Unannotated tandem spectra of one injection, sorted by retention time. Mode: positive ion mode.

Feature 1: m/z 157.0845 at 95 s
mz,intensity
116.0473,15
139.9617,18
157.0823,100

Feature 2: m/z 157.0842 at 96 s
mz,intensity
106.9924,9
125.0032,11
130.0138,8
157.0855,100

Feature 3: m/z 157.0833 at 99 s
mz,intensity
134.9871,5
157.0829,100

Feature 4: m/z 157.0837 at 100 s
mz,intensity
157.0514,8
157.0847,100

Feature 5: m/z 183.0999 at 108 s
mz,intensity
159.9704,10
177.9838,7
183.0992,100

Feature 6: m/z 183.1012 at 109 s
mz,intensity
113.9580,14
131.9776,10
141.9569,7
142.9653,4
154.9921,11
159.9691,20
177.9861,20
183.0981,100

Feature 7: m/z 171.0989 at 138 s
mz,intensity
123.1141,8
143.9958,12
166.0976,7
171.1003,100

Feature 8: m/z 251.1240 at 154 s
mz,intensity
175.0736,100
193.2021,51
206.9794,73
219.0526,61

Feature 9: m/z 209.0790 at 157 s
mz,intensity
184.9758,11
209.0779,100

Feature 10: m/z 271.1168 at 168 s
mz,intensity
247.0273,15
247.0622,8
253.1485,6
271.1135,100

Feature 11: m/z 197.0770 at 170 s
mz,intensity
125.0256,22
128.0173,11
156.9666,18
158.0119,18
174.9765,30
197.0806,100

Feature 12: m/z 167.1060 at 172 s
mz,intensity
125.9845,38
143.9956,33
162.0021,10
167.1038,100

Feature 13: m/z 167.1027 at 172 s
mz,intensity
84.9610,30
107.0909,3
120.9811,11
137.9558,7
143.9974,17
167.1042,100

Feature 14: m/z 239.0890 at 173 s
mz,intensity
99.0509,14
200.1941,2
214.9561,12
223.0981,12
239.0881,100

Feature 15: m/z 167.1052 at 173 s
mz,intensity
124.0833,10
144.0105,5
162.0043,24
167.1039,100

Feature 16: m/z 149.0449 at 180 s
mz,intensity
120.0281,34
131.0913,23
132.0062,46
133.0187,32
144.9798,50
149.0488,100

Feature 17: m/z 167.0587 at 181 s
mz,intensity
107.0827,26
125.9892,12
133.9595,18
143.9945,28
149.0454,100
149.0999,24
151.0429,27
162.0083,18

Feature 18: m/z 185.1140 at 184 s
mz,intensity
121.1052,5
134.0364,4
140.9931,4
158.0122,4
159.0103,6
163.1161,17
179.9581,3
180.0254,4
181.1273,10
185.1153,100

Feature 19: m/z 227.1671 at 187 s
mz,intensity
94.0679,31
99.0424,16
109.1095,28
127.0793,22
127.1139,27
131.0824,15
143.1023,12
148.0180,19
169.0856,11
187.0104,18
192.1155,21
194.9871,14
209.1480,12
227.1653,100

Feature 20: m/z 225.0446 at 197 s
mz,intensity
107.0491,28
168.1047,17
179.1844,27
182.9804,16
196.9763,24
225.0435,100

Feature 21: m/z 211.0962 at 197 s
mz,intensity
132.9575,13
135.1137,10
193.1426,17
211.0927,100

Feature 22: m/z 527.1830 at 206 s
mz,intensity
107.9655,6
109.0271,5
145.0537,6
165.0905,7
181.0519,100
182.0559,17
184.0651,4
185.0798,24
199.0570,10
200.0589,4
339.0391,4
343.0997,22
344.1068,12
382.9474,6
389.0899,5
485.0250,5
501.1066,5
508.1839,5

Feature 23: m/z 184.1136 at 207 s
mz,intensity
95.0133,14
129.0548,11
141.9570,15
143.0883,11
148.9768,9
161.0975,34
161.9684,11
162.0055,9
162.1019,18
163.1155,9
165.0888,18
184.1152,100

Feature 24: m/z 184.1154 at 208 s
mz,intensity
113.9678,12
124.0779,13
146.8645,3
159.9774,10
161.0979,42
162.0120,13
179.1089,23
181.1088,10
184.1173,100

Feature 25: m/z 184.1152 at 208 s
mz,intensity
81.0714,17
95.0175,34
131.9743,14
143.0858,18
159.9682,19
160.9637,13
161.1024,89
162.1030,17
163.1144,27
179.1103,22
181.1228,40
184.1181,100

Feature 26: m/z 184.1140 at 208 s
mz,intensity
75.0303,18
113.9679,17
125.0589,14
143.0817,18
159.9707,29
161.1030,67
167.1008,12
179.1081,16
179.9820,4
180.1038,6
182.1301,5
184.1163,100

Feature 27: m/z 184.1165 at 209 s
mz,intensity
95.0179,10
95.0835,10
138.1013,13
159.9734,25
161.0981,45
167.0711,9
177.0180,7
179.1086,17
180.1118,6
184.1158,100

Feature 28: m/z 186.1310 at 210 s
mz,intensity
121.0652,18
127.0945,19
145.1065,13
162.1044,27
163.1157,100
164.1154,41
168.0984,18
175.0810,16
181.1294,31
181.9518,10
182.1246,13
186.1334,96

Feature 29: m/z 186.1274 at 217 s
mz,intensity
112.0782,9
127.0937,15
128.9521,7
145.1166,11
163.1138,100
164.1108,13
181.1251,33
181.9447,9
183.1273,10

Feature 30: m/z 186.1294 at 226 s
mz,intensity
75.0257,15
98.9880,7
121.0700,12
140.9977,9
145.1022,21
163.1139,90
164.1231,12
177.0073,10
181.1245,60
181.9521,7
186.1324,100

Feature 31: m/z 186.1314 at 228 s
mz,intensity
97.0289,27
100.0595,5
128.0960,14
142.9684,29
145.0977,7
162.9928,15
163.1164,100
181.1272,50
182.1304,19
186.1304,100

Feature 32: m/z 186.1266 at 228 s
mz,intensity
77.0068,11
93.0355,15
97.9918,12
109.8790,4
121.0655,12
127.0936,23
145.1001,7
163.1147,100
164.1173,20
169.1275,10
181.1233,50
181.2357,2
181.9686,3
182.1155,8
183.1262,7
186.1299,65

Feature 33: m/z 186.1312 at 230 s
mz,intensity
121.0687,5
127.0942,4
128.0692,10
141.9620,5
143.9549,5
145.1037,20
146.1060,7
157.1082,6
161.1060,6
163.1145,38
181.1250,40
181.9482,8
182.1281,9
186.1334,100

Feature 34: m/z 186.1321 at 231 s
mz,intensity
75.0235,12
78.0029,10
99.0616,9
145.1081,13
163.0029,6
163.1148,100
163.1610,2
164.1166,22
165.0809,11
178.9939,8
181.1307,25
182.1327,10
186.1318,70

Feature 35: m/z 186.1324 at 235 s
mz,intensity
75.0268,9
93.0337,5
95.0310,9
104.9653,9
107.0525,10
119.0138,8
145.1023,39
146.1003,7
162.9985,7
163.1146,95
168.1182,12
170.1297,9
181.1265,49
182.1295,8
186.1326,100

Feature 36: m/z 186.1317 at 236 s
mz,intensity
107.0495,5
127.0858,4
127.1040,8
140.0793,6
145.1051,10
159.0100,3
163.1158,100
164.1189,17
181.1267,32
182.1297,5
186.1330,63

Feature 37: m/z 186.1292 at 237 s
mz,intensity
75.0234,5
79.0174,5
107.0519,6
115.0619,5
125.0326,6
127.0997,3
134.0145,3
139.0786,5
145.1086,11
151.0402,6
162.9188,2
163.1155,100
164.1193,8
179.9525,5
181.1259,31
181.9503,4
186.1298,96

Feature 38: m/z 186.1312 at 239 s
mz,intensity
80.0221,9
127.0935,13
128.0990,10
143.0545,11
145.1060,19
163.1153,94
164.1160,22
167.9954,6
181.1274,41
182.1286,12
183.1219,9
186.1322,100

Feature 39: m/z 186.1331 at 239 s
mz,intensity
75.0277,6
79.0157,5
89.0430,5
130.0470,2
145.1024,3
157.0894,5
163.1150,100
164.1200,5
181.1278,45
186.1308,80

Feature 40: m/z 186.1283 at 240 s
mz,intensity
89.0424,5
107.0493,7
125.0959,4
126.1000,7
127.0875,5
135.0835,4
143.0897,7
149.1290,3
163.1147,100
164.1177,17
181.1228,51
181.9510,7
186.1307,97

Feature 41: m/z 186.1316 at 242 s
mz,intensity
93.0337,3
103.0589,7
107.0500,10
108.0513,4
117.0756,5
127.0366,4
127.0929,9
145.1028,9
154.9671,6
163.1146,100
164.1144,7
165.1121,4
177.0143,8
180.0081,4
181.1290,32
182.1247,11
186.1320,77

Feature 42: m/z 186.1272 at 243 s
mz,intensity
93.0186,5
99.0594,5
116.0067,5
127.0891,5
136.9576,7
145.1021,9
153.9546,4
162.1027,5
163.1148,94
181.1230,48
181.9515,3
182.1291,3
183.1186,3
186.1300,100

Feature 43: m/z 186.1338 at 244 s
mz,intensity
115.0533,4
135.0818,9
144.0013,6
145.1046,27
146.1088,8
157.1381,5
163.1145,100
163.9428,3
164.1149,7
181.1259,24
181.9473,7
182.1238,5
186.1313,67

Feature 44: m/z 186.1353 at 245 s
mz,intensity
93.0348,8
99.0618,4
127.0952,5
139.0821,3
145.1066,15
163.1153,100
164.1176,4
165.1158,4
167.1438,3
177.0290,4
181.1238,26
181.9510,5
186.1324,83

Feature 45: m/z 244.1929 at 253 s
mz,intensity
105.0387,4
142.1255,17
167.0725,24
169.0851,12
180.1812,23
185.0935,15
198.1869,4
203.0698,9
226.1786,100
226.2133,31
227.1761,8
242.1411,9

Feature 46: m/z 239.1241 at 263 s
mz,intensity
95.0838,9
138.1341,11
155.0069,11
179.1427,10
181.1282,13
198.9909,10
213.9798,8
239.1277,100

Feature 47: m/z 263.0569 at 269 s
mz,intensity
137.0901,7
207.0298,12
211.0396,7
223.0700,12
225.0386,5
234.0631,6
263.0569,100

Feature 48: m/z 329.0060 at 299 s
mz,intensity
98.9847,90
100.9931,7
116.9953,24
174.9918,100
176.0001,11
176.9872,35
194.9946,7
195.1784,8
251.0009,50
252.0010,5
252.9977,83
253.9981,7
254.9889,6
258.1914,5
283.2808,6
305.0715,4
327.0054,12
327.1478,5

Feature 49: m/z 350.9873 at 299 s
mz,intensity
98.9857,9
179.0655,10
193.1578,7
208.0935,12
215.0227,10
217.0173,15
272.9949,13
273.9785,9
274.9762,6
313.0060,10
334.0671,6
348.9866,30
349.1790,10
350.9901,100

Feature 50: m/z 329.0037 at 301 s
mz,intensity
98.9844,100
121.0657,7
123.0833,6
174.9917,58
176.9911,10
177.9919,4
184.1135,7
193.0035,5
230.1535,9
245.0448,5
251.0015,31
252.0072,5
253.0029,26
285.0108,4
293.2063,5
315.2130,4
327.0061,3
329.0050,13

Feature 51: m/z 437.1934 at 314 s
mz,intensity
101.0580,6
224.0717,3
274.0403,2
303.1252,3
359.0258,2
397.0416,4
403.3245,3
433.8669,2
435.2602,2
437.1927,100

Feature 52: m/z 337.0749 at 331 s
mz,intensity
162.8583,3
216.9653,8
225.0650,2
249.9834,8
319.2671,14
335.2136,5
335.2269,6
337.0732,100

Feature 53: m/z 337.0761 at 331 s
mz,intensity
213.0148,6
226.0751,7
233.0311,4
234.1189,6
261.0425,5
299.0610,4
300.0503,4
311.1093,6
331.2122,4
337.0747,100

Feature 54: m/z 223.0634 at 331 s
mz,intensity
101.0610,24
155.9716,17
192.0056,29
207.0405,21
223.0662,100

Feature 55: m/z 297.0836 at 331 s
mz,intensity
207.0315,51
218.9821,18
225.0478,20
227.0280,22
238.9659,15
240.1924,20
244.8914,25
265.0171,35
266.9907,19
267.9951,19
268.9922,20
279.9472,20
280.2377,13
281.0510,81
283.0237,100
297.0844,18

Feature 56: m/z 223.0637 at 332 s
mz,intensity
182.1895,2
183.1257,5
200.9769,11
207.0339,4
207.1288,7
213.1118,1
223.0629,100

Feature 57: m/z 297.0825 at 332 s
mz,intensity
97.0991,34
102.0572,29
194.9819,32
225.0401,18
226.0408,20
254.0005,23
267.0007,46
277.0522,21
279.2350,26
283.0363,100
284.0274,24
292.0131,24
293.1215,21
297.0858,14

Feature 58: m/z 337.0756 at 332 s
mz,intensity
218.0381,7
225.0941,9
226.0619,10
282.0840,8
327.2669,5
335.2189,7
337.0738,100

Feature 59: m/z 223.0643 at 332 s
mz,intensity
157.9744,9
164.9782,6
205.1923,8
207.0345,12
207.1762,8
223.0634,100

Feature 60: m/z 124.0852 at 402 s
mz,intensity
123.0895,10
124.0363,28
124.0621,5
124.0865,100

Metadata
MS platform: maXis
Study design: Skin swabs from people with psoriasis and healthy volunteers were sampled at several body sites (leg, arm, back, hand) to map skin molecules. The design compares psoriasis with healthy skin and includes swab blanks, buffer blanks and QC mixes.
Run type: blank
Project: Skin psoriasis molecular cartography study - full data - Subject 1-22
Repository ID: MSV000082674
